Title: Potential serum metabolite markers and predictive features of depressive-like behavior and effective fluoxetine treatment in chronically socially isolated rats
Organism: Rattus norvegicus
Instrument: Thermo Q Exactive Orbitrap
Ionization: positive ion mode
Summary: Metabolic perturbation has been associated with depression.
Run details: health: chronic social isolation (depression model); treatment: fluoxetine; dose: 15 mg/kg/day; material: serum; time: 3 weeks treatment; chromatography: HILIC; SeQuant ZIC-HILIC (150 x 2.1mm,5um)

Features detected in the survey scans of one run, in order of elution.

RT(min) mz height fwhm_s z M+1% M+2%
15.21 222.0218 2.9e4 59 - - -
15.21 178.9904 2.8e4 89 - - -
15.21 406.3279 2.6e4 26 - - -
15.21 218.1382 2.2e4 29 - - -
15.21 103.9551 2.1e4 39 - - -
15.21 223.1169 2.1e4 76 - - -
15.21 269.2102 1.8e4 89 - - -
15.27 216.1450 3.0e5 16 - - -
15.27 317.1810 1.8e5 16 - - -
15.27 223.0743 1.3e5 10 - - -
15.27 288.1183 1.0e5 13 - - -
15.27 172.1554 3.9e4 13 - - -
15.27 211.0672 3.6e4 72 - - -
15.27 177.9957 2.9e4 62 - - -
15.27 342.3355 2.8e4 59 - - -
15.27 140.0815 1.9e4 72 - - -
15.32 241.0305 3.1e5 16 - - -
15.32 249.0446 2.3e5 16 - - -
15.32 279.6853 2.2e5 20 2 36 -
15.32 245.0375 1.5e5 16 - - -
15.32 188.1479 1.3e5 13 - - -
15.32 108.5761 1.3e5 13 - - -
15.32 239.1383 6.7e4 13 - - -
15.38 143.1176 6.6e5 16 - - -
15.38 196.1532 4.3e5 13 - - -
15.38 210.1208 3.1e5 13 - - -
15.38 285.1184 1.5e5 13 - - -
15.38 232.1026 7.5e4 13 - - -
15.38 113.1071 3.0e4 92 - - -
15.43 189.1343 1.7e6 13 - - -
15.43 144.9818 6.1e5 13 - - -
15.43 60.0558 4.3e5 49 - - -
15.43 146.9801 2.7e5 59 - - -
15.43 203.1387 1.2e5 16 - - -
15.43 238.1113 8.8e4 158 - - -
15.43 232.1649 6.3e4 16 - - -
15.43 260.1962 6.0e4 16 - - -
15.43 222.0854 5.5e4 39 - - -
15.43 152.0258 4.7e4 108 - - -
15.43 244.1286 4.3e4 13 - - -
15.43 180.0653 3.6e4 211 - - -
15.43 133.0632 2.5e4 92 - - -
15.43 259.0895 1.7e4 36 - - -
15.49 74.0600 5.5e5 36 - - -
15.49 168.0765 1.4e5 26 - - -
15.49 259.1393 1.3e5 13 - - -
15.49 116.1068 8.8e4 270 - - -
15.49 83.0685 6.5e4 33 - - -
15.49 238.1149 3.2e4 105 - - -
15.49 123.0804 3.1e4 225 - - -
15.49 188.0913 1.7e4 40 - - -
15.54 288.2023 1.0e6 13 1 13 -
15.54 286.1753 1.5e5 30 1 15 -
15.54 202.1545 9.6e4 13 - - -
15.54 77.0700 2.2e4 112 - - -
15.54 633.3158 2.0e4 36 - - -
15.60 246.1443 2.2e5 20 1 11 -
15.60 175.1439 9.4e4 13 - - -
15.60 198.1233 1.8e4 23 - - -
15.71 144.9819 5.6e5 33 - - -
15.71 304.1609 4.2e5 13 1 12 -
15.71 196.1806 7.2e4 13 - - -
15.71 233.0979 4.7e4 20 - - -
15.76 84.0573 4.1e5 13 - - -
15.76 141.1132 2.7e5 17 - - -
15.76 210.1209 1.8e5 13 - - -
15.76 211.1160 1.0e5 23 - - -
15.76 170.1284 8.9e4 20 - - -
15.76 190.1313 6.4e4 20 - - -
15.76 171.1125 5.0e4 17 - - -
15.76 153.1019 4.5e4 30 - - -
15.76 172.1077 3.8e4 17 - - -
15.76 139.1226 1.8e4 89 - - -
15.82 203.1387 9.7e5 13 - - -
15.82 60.0446 2.2e5 23 - - -
15.82 164.9203 5.6e4 13 - - -
15.82 140.1067 5.2e4 10 - - -
15.82 307.1602 3.0e4 30 - - -
15.82 196.1052 2.7e4 20 - - -
15.82 106.0861 2.6e4 23 - - -
15.82 174.1123 1.7e4 30 - - -
15.87 84.0806 8.1e5 49 - - -
15.87 204.1339 3.2e5 13 - - -
15.87 109.0758 2.0e5 23 - - -
15.87 299.1340 1.2e5 13 - - -
15.87 205.1542 7.0e4 13 - - -
15.87 83.0802 4.7e4 76 - - -
15.87 96.0676 3.1e4 13 - - -
15.87 142.9383 3.0e4 13 - - -
15.87 213.1591 2.2e4 33 - - -
15.93 192.0739 8.6e5 16 1 7 -
15.93 276.1546 7.7e5 13 1 11 -
15.93 214.0558 1.8e5 13 - - -
15.93 171.0895 1.6e5 16 - - -
15.93 144.1128 1.4e5 13 - - -
15.93 126.1023 1.2e5 20 - - -
15.93 298.1363 8.5e4 13 - - -
15.93 125.0838 3.7e4 16 - - -
15.93 189.1256 3.4e4 13 - - -
15.98 90.0548 1.0e6 23 - - -
15.98 208.1803 1.3e5 13 - - -
15.98 105.0697 2.2e4 109 - - -
16.04 258.1438 2.6e4 13 - - -
16.09 141.1131 3.6e5 62 1 8 -
16.09 220.0882 1.7e5 755 - - -
16.09 156.0873 1.5e5 13 - - -
16.09 333.1146 8.8e4 10 - - -
16.09 238.1086 6.7e4 53 - - -
16.09 159.1125 5.1e4 33 - - -
16.09 156.1121 4.6e4 20 - - -
16.09 387.0458 4.5e4 17 - - -
16.09 294.2267 3.5e4 105 - - -
16.09 173.1281 3.2e4 30 - - -
16.09 121.0393 3.1e4 30 - - -
16.09 105.0446 2.9e4 46 - - -
16.09 257.3025 2.5e4 99 - - -
16.09 111.0438 2.3e4 36 - - -
16.09 115.0538 2.2e4 40 - - -
16.09 256.1748 2.2e4 138 - - -
16.09 169.0420 1.9e4 33 - - -
16.15 164.0842 1.3e6 13 - - -
16.15 164.0905 6.3e5 13 - - -
16.15 311.1452 6.0e5 13 - - -
16.15 111.0680 5.4e5 13 - - -
16.15 187.0694 4.9e5 17 - - -
16.15 111.0550 4.6e5 20 - - -
16.15 112.0866 3.4e5 13 - - -
16.15 117.0755 3.0e5 13 - - -
16.15 333.1269 2.7e5 17 - - -
16.15 82.0519 2.7e5 13 - - -
16.15 117.0818 2.2e5 13 - - -
16.15 320.1563 2.0e5 13 - - -
16.15 256.0007 1.8e5 13 - - -
16.15 139.0498 1.7e5 13 - - -
16.15 138.0659 1.7e5 13 - - -
16.15 365.0644 1.2e5 13 - - -
16.15 240.1054 1.2e5 343 - - -
16.15 224.0511 1.1e5 16 - - -
16.15 218.1492 1.1e5 20 - - -
16.15 134.0710 1.0e5 13 - - -
16.15 342.1382 8.4e4 17 - - -
16.15 100.0553 8.1e4 10 - - -
16.15 167.0918 8.0e4 17 - - -
16.15 107.0602 7.8e4 16 - - -
16.15 279.1541 6.3e4 10 - - -
16.15 222.0674 5.0e4 43 - - -
16.15 136.0866 4.5e4 17 - - -
16.15 270.0164 3.6e4 23 - - -
16.15 374.0752 3.3e4 13 - - -
16.15 202.1070 3.2e4 135 - - -
16.15 240.0280 3.0e4 13 - - -
16.15 222.1484 2.3e4 59 - - -
16.15 147.0844 2.2e4 23 - - -
16.20 156.1010 5.6e4 23 - - -
16.20 355.1089 5.4e4 17 - - -
16.20 91.0945 4.2e4 615 - - -
16.20 194.0321 3.9e4 17 - - -
16.20 170.0808 3.0e4 26 - - -
16.20 75.0555 2.1e4 46 - - -
16.26 200.0401 4.5e5 23 - - -
16.26 122.0598 2.2e4 92 - - -
16.31 318.1286 6.8e4 26 - - -
16.31 178.0706 5.1e4 125 - - -
16.31 81.0472 3.5e4 26 - - -
16.31 230.1857 3.5e4 20 - - -
16.37 74.0963 1.6e6 13 - - -
16.37 84.0805 1.1e6 46 - - -
16.37 144.1016 5.9e5 17 1 8 -
16.37 116.1067 2.2e5 10 - - -
16.37 260.1709 7.7e4 17 - - -
16.37 98.0962 7.5e4 13 - - -
16.37 126.0911 3.9e4 69 - - -
16.42 157.1071 1.2e5 17 - - -
16.42 318.2010 1.2e5 16 - - -
16.42 113.9632 2.0e4 26 - - -
16.48 523.3409 9.8e5 13 - - -
16.48 70.0650 8.6e5 16 - - -
16.48 175.1085 8.3e5 16 - - -
16.48 84.0572 6.7e5 168 - - -
16.48 175.1063 4.9e5 16 - - -
16.48 60.0445 2.8e5 26 - - -
16.48 275.0428 1.9e5 13 - - -
16.48 179.0893 1.6e5 16 - - -
16.48 292.1965 1.5e5 13 - - -
16.48 167.1037 1.5e5 13 - - -
16.48 219.0823 1.4e5 26 - - -
16.48 207.1084 1.2e5 16 - - -
16.48 74.0229 1.1e5 13 - - -
16.48 403.1486 9.7e4 13 - - -
16.48 545.3226 8.0e4 16 - - -
16.48 189.0461 6.3e4 46 - - -
16.48 131.0939 5.1e4 13 - - -
16.48 198.0972 4.9e4 16 - - -
16.48 140.0813 4.3e4 20 - - -
16.48 155.0811 3.4e4 33 - - -
16.48 123.0911 2.8e4 125 - - -
16.48 75.0561 1.9e4 26 - - -
16.53 90.0548 1.1e6 56 - - -
16.53 184.1235 7.2e5 16 - - -
16.53 83.0575 6.1e5 13 - - -
16.53 114.1023 5.7e5 13 - - -
16.53 359.2376 5.5e5 13 - - -
16.53 371.2113 4.1e5 20 1 14 -
16.53 72.0807 4.0e5 30 - - -
16.53 131.1288 2.9e5 13 - - -
16.53 184.1291 1.8e5 13 - - -
16.53 138.1050 1.7e5 13 - - -
16.53 122.0840 1.6e5 16 - - -
16.53 110.0599 1.4e5 505 - - -
16.53 256.2991 1.3e5 359 - - -
16.53 270.0640 1.1e5 16 - - -
16.53 180.0734 1.1e5 13 - - -
16.53 719.4336 1.0e5 13 - - -
16.53 857.1243 9.0e4 16 - - -
16.53 101.0707 8.1e4 20 - - -
16.53 115.0863 7.6e4 16 - - -
16.53 131.0812 6.9e4 16 - - -
16.53 857.1706 6.8e4 16 - - -
16.53 141.1018 6.7e4 20 - - -
16.53 163.0304 5.9e4 33 - - -
16.53 154.0495 5.5e4 30 - - -
16.53 156.1380 4.8e4 33 - - -
16.53 249.1049 4.2e4 69 - - -
16.53 154.0858 3.9e4 23 - - -
16.53 139.0974 3.6e4 26 - - -
16.53 87.0996 3.2e4 26 - - -
16.53 133.0315 2.8e4 26 - - -
16.53 77.0699 2.4e4 30 - - -
16.53 105.0739 2.4e4 59 - - -
16.59 64.0158 1.0e6 26 1 4 -
16.59 114.0659 8.6e5 49 - - -
16.59 90.0912 6.6e5 333 - - -
16.59 204.1337 3.7e5 13 - - -
16.59 194.1172 2.3e5 889 - - -
16.59 67.0417 2.1e5 198 - - -
16.59 252.1335 1.7e5 13 - - -
16.59 142.0860 9.3e4 92 - - -
16.59 83.0804 7.0e4 26 - - -
16.59 251.1844 5.3e4 23 - - -
16.59 210.0570 3.3e4 26 - - -
16.59 83.0742 3.0e4 43 - - -
16.64 126.1023 9.1e5 13 - - -
16.64 153.0655 7.7e5 13 - - -
16.64 130.1588 4.8e5 62 - - -
16.64 171.0897 4.1e5 13 - - -
16.64 109.0758 3.4e5 20 - - -
16.64 125.0706 2.3e5 23 - - -
16.64 128.1067 1.1e5 323 - - -
16.64 274.1865 8.3e4 20 - - -
16.64 97.0759 8.1e4 105 - - -
16.64 137.0707 2.8e4 237 - - -
16.64 393.1931 1.8e4 20 - - -
16.69 74.0599 5.3e5 30 - - -
16.69 124.0584 4.2e4 69 - - -
16.69 128.0815 2.1e4 13 - - -
16.75 146.1648 9.9e5 46 - - -
16.75 221.1489 5.6e5 13 - - -
16.75 337.1705 2.8e5 23 1 16 -
16.75 178.0583 4.5e4 13 - - -
16.81 179.1280 9.3e5 16 2 16 -
16.81 357.2484 4.8e5 16 1 18 -
16.81 209.1279 4.4e5 13 - - -
16.81 242.6412 2.4e5 16 - - -
16.81 138.0911 6.4e4 511 - - -
16.81 758.5663 6.3e4 53 1 76 -
16.81 138.0545 5.8e4 43 - - -
16.81 189.1337 3.9e4 40 - - -
16.81 255.1331 3.4e4 36 - - -
16.86 147.1174 1.1e6 13 - - -
16.86 130.0900 8.9e5 13 - - -
16.86 147.1045 6.8e5 16 - - -
16.86 130.0794 3.7e5 16 - - -
16.86 227.1132 3.4e5 13 - - -
16.86 315.1992 2.3e5 16 - - -
16.86 276.1908 2.1e5 13 - - -
16.86 102.1275 1.8e5 756 - - -
16.86 130.0783 1.2e5 13 - - -
16.86 171.1124 7.7e4 20 - - -
16.86 331.1641 7.5e4 16 - - -
16.86 493.2414 4.7e4 13 - - -
16.86 222.1480 2.9e4 46 - - -
16.86 111.0438 2.9e4 63 - - -
16.91 191.0762 1.3e6 20 1 6 -
16.91 112.0754 8.2e5 16 - - -
16.91 169.0943 7.4e5 20 - - -
16.91 101.1071 4.5e5 13 - - -
16.91 102.0911 4.4e5 23 - - -
16.91 347.1364 4.0e5 13 - - -
16.91 154.1231 3.8e5 13 - - -
16.91 90.0943 3.6e5 13 - - -
16.91 72.0807 3.4e5 20 - - -
16.91 60.0446 3.0e5 69 - - -
16.91 359.1628 2.6e5 20 - - -
16.91 247.0368 2.5e5 20 - - -
16.91 399.1430 2.5e5 16 1 20 -
16.91 111.0914 2.4e5 16 - - -
16.91 136.0996 2.2e5 13 - - -
16.91 369.2484 2.1e5 20 1 25 -
16.91 61.0286 1.9e5 257 - - -
16.91 272.1707 1.7e5 13 - - -
16.91 524.3699 1.5e5 26 - - -
16.91 154.1296 1.5e5 13 - - -
16.91 113.0595 1.0e5 13 - - -
16.91 301.2314 1.0e5 13 - - -
16.91 118.0648 1.0e5 39 - - -
16.91 369.1181 8.9e4 16 - - -
16.91 85.0775 8.9e4 13 - - -
16.91 527.2496 8.8e4 16 - - -
16.91 279.1542 8.5e4 36 - - -
16.91 215.0871 8.5e4 20 - - -
16.91 477.2693 7.9e4 13 - - -
16.91 337.1807 7.3e4 23 - - -
16.91 106.0649 7.3e4 13 - - -
16.91 242.0578 7.1e4 13 - - -
16.91 158.0961 7.0e4 727 - - -
16.91 315.1866 6.7e4 13 - - -
16.91 810.5977 5.9e4 36 - - -
16.91 249.1439 5.4e4 26 - - -
16.91 196.1256 4.9e4 72 - - -
16.91 231.0645 4.6e4 13 - - -
16.91 82.0651 4.4e4 59 - - -
16.91 546.3505 3.3e4 20 - - -
16.97 64.0159 1.2e6 62 - - -
16.97 309.1647 4.9e5 26 1 13 -
16.97 160.0965 1.3e5 135 - - -
16.97 184.1076 1.1e5 13 - - -
16.97 155.1176 8.4e4 508 - - -
16.97 537.2052 7.3e4 13 - - -
16.97 185.6298 6.6e4 20 - - -
16.97 199.1800 5.8e4 706 - - -
16.97 291.1544 4.9e4 20 - - -
16.97 522.3537 4.6e4 26 - - -
16.97 786.5974 4.3e4 43 - - -
16.97 212.0946 4.3e4 33 - - -
16.97 182.0090 4.3e4 46 - - -
17.02 331.1466 8.5e4 20 - - -
17.02 351.2112 6.6e4 23 - - -
17.02 83.0400 5.3e4 56 - - -
17.02 123.0913 4.1e4 26 - - -
17.02 518.3196 2.8e4 40 - - -
17.08 90.0548 1.0e6 43 - - -
17.08 205.1542 5.8e5 13 1 12 -
17.08 123.5940 4.5e5 17 - - -
17.08 229.1542 1.2e5 10 - - -
17.08 117.1020 5.6e4 17 - - -
17.08 163.1155 2.8e4 53 - - -
17.08 170.1172 2.5e4 122 - - -
17.13 241.1289 1.5e6 13 1 11 -
17.13 88.0755 8.6e5 72 - - -
17.13 74.0599 6.6e5 26 1 5 -
17.13 187.1438 1.2e5 13 - - -
17.13 121.0682 1.2e5 13 - - -
17.13 260.1962 1.1e5 13 - - -
17.13 157.0969 3.7e4 172 - - -
17.13 137.1070 3.2e4 56 - - -
17.13 352.3199 2.9e4 386 - - -
17.13 158.0809 2.7e4 83 - - -
17.13 242.0750 2.3e4 496 - - -
17.19 204.1339 1.8e5 13 - - -
17.19 279.2017 5.8e4 17 - - -
17.19 143.1177 5.0e4 516 - - -
17.19 178.0706 4.4e4 89 - - -
17.19 333.1210 4.0e4 20 - - -
17.19 143.0812 2.9e4 119 - - -
17.19 134.0710 2.5e4 63 - - -
17.19 202.1222 2.5e4 46 - - -
17.19 166.0972 2.4e4 178 - - -
17.24 128.0704 9.1e5 46 - - -
17.24 164.0736 8.3e5 13 - - -
17.24 189.1668 4.6e5 17 - - -
17.24 76.0392 2.8e5 148 - - -
17.24 117.0664 5.0e4 23 - - -
17.24 141.1019 4.6e4 49 - - -
17.24 154.0859 4.0e4 149 - - -
17.24 115.0694 4.0e4 158 - - -
17.24 238.1149 3.8e4 452 - - -
17.24 187.1074 3.3e4 122 - - -
17.24 165.0463 3.1e4 152 - - -
17.24 128.9505 2.6e4 158 - - -
17.24 257.3026 2.4e4 290 - - -
17.24 109.0714 2.2e4 96 - - -
17.24 208.1328 2.1e4 73 - - -
17.30 134.1002 1.4e6 17 - - -
17.30 177.0606 5.4e5 20 1 6 -
17.30 265.1862 5.3e5 13 - - -
17.30 144.1380 5.0e5 13 - - -
17.30 190.1565 4.8e5 13 - - -
17.30 155.0787 3.1e5 13 - - -
17.30 233.0213 1.1e5 13 - - -
17.30 211.1411 1.0e5 16 - - -
17.30 331.1320 9.4e4 13 - - -
17.30 319.1053 9.2e4 13 - - -
17.30 309.1503 6.6e4 13 - - -
17.30 128.1431 5.3e4 20 - - -
17.30 83.0408 4.7e4 23 - - -
17.30 139.0863 3.7e4 63 - - -
17.30 140.0704 3.0e4 208 - - -
17.30 118.1224 2.9e4 198 - - -
17.30 132.0805 2.6e4 310 - - -
17.30 166.1223 2.1e4 473 - - -
